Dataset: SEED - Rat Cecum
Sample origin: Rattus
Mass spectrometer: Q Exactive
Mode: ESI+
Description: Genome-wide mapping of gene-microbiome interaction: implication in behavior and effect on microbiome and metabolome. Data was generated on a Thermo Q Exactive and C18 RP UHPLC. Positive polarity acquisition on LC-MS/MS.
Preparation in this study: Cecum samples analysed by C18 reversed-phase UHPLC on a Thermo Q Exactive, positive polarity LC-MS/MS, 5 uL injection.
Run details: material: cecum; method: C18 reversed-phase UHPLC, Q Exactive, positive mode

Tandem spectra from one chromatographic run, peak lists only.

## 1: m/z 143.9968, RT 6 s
m/z (Th),RelativeIntensity
84.9598,100
97.0075,9
102.0131,4
102.9703,16
120.0236,34
121.9664,15
122.0192,40

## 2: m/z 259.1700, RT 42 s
m/z (Th),RelativeIntensity
55.0547,35
77.0771,44
84.0810,41
98.8700,43
101.0598,100
187.0755,66

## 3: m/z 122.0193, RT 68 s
m/z (Th),RelativeIntensity
62.9293,8
78.9970,3
80.9451,2
82.0637,2
84.9598,23
95.0489,3
97.0076,27
99.0030,2
102.9701,3
104.0086,2
116.9657,6
122.0191,100

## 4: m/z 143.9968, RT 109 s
m/z (Th),RelativeIntensity
84.9598,100
97.0076,9
102.0133,4
102.9703,17
120.0236,37
120.9809,5
121.9661,14
122.0192,45

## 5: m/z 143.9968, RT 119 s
m/z (Th),RelativeIntensity
84.9597,100
97.0076,20
102.0132,4
102.9701,14
120.0235,44
120.9807,6
121.9662,19
122.0191,54

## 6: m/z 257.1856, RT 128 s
m/z (Th),RelativeIntensity
90.9920,4
94.0654,5
140.0682,42
176.9759,6
250.8499,6
257.1853,100

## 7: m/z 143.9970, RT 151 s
m/z (Th),RelativeIntensity
62.9294,9
84.9598,100
97.0076,20
102.0135,6
102.9703,15
103.9557,5
120.0237,55
121.9662,46
122.0192,70

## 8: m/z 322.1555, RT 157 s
m/z (Th),RelativeIntensity
84.0811,7
86.0968,7
222.1024,58
322.1549,100

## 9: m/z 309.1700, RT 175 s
m/z (Th),RelativeIntensity
84.0810,5
101.0115,5
187.1716,6
309.1684,100

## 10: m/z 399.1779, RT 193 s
m/z (Th),RelativeIntensity
67.9573,3
89.9427,3
323.7953,3
336.9028,3
399.1782,100

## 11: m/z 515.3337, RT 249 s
m/z (Th),RelativeIntensity
124.0427,100
124.9447,47
214.1993,55
239.7935,55

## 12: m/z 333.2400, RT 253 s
m/z (Th),RelativeIntensity
52.8954,6
81.0700,10
93.0701,9
103.9959,8
107.0860,11
133.1013,11
135.1177,11
145.1015,10
159.1170,12
161.1327,11
234.0490,9
271.7186,11
333.2427,100

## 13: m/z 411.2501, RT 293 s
m/z (Th),RelativeIntensity
59.8962,5
81.0703,6
95.0853,9
107.0857,9
119.0851,7
121.1013,7
143.0857,13
145.1012,12
159.1167,11
169.1018,10
185.1322,7
251.1797,13
266.1321,6
283.2049,7
407.8941,8
411.2473,100

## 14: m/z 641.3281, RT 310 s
m/z (Th),RelativeIntensity
212.0662,24
224.0656,100
315.1667,8
337.1497,46

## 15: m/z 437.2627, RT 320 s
m/z (Th),RelativeIntensity
61.8965,3
61.8998,3
107.0855,4
109.1012,5
133.1031,4
145.1017,6
147.1170,6
157.1022,5
173.1320,6
175.1480,4
187.1483,6
191.1453,4
203.1790,4
350.1125,4
355.3987,4
437.2633,100

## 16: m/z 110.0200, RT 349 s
m/z (Th),RelativeIntensity
67.0546,8
77.9990,13
87.0042,100
96.0095,8

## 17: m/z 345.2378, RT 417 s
m/z (Th),RelativeIntensity
51.0495,2
56.9171,2
60.0449,15
67.0399,3
68.9690,3
88.0692,3
266.2864,3
296.3536,3
326.3070,12
345.2374,100

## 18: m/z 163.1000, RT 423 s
m/z (Th),RelativeIntensity
72.9374,36
90.9479,9
100.0244,21
105.0336,15
113.9638,100
121.1011,4
122.0710,6
123.0793,5
131.9743,33
136.0872,5
140.9722,5
163.0977,100

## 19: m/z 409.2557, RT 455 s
m/z (Th),RelativeIntensity
308.0530,26
363.2517,48
409.2558,100

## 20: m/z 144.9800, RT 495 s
m/z (Th),RelativeIntensity
62.9295,19
103.9556,13
121.9662,100
144.9823,4

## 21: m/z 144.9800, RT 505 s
m/z (Th),RelativeIntensity
62.9295,17
103.9556,13
121.9662,100

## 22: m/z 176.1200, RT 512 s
m/z (Th),RelativeIntensity
62.9833,4
83.0931,4
93.1005,5
135.0439,9
135.9261,8
136.0872,8
153.9370,23
174.0263,5
176.1181,100

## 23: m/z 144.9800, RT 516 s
m/z (Th),RelativeIntensity
62.9294,22
103.9555,13
121.9661,100
144.9822,5

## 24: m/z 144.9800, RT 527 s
m/z (Th),RelativeIntensity
62.9294,19
103.9555,12
121.9661,100
144.9818,5

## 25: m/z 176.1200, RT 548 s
m/z (Th),RelativeIntensity
107.0610,5
134.0714,21
135.0655,6
135.0909,7
135.9261,9
136.0867,10
149.1069,6
153.9369,21
176.1179,100

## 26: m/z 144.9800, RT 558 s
m/z (Th),RelativeIntensity
62.9295,19
103.9556,12
121.9662,100
144.9823,5

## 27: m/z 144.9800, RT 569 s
m/z (Th),RelativeIntensity
62.9295,19
103.9556,14
121.9662,100

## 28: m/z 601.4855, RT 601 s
m/z (Th),RelativeIntensity
57.0136,5
60.0652,5
89.0877,5
197.0115,11
213.0070,27
214.9854,35
221.1948,7
229.0015,100
230.0022,8
230.9827,10
232.9975,11
247.0123,24
283.0819,8
601.4888,8

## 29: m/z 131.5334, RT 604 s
m/z (Th),RelativeIntensity
88.0042,100
89.0020,18
91.0542,4
97.0094,48
98.0070,7
101.8493,4
115.9640,29
117.9593,4
129.0133,4

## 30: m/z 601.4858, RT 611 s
m/z (Th),RelativeIntensity
197.0106,17
213.0065,25
214.9861,31
218.0436,5
229.0017,100
230.9813,8
232.9966,9
247.0122,22
248.9923,6
267.0900,6
270.7666,4
340.8737,4
428.4299,5
571.1859,6
601.4876,24
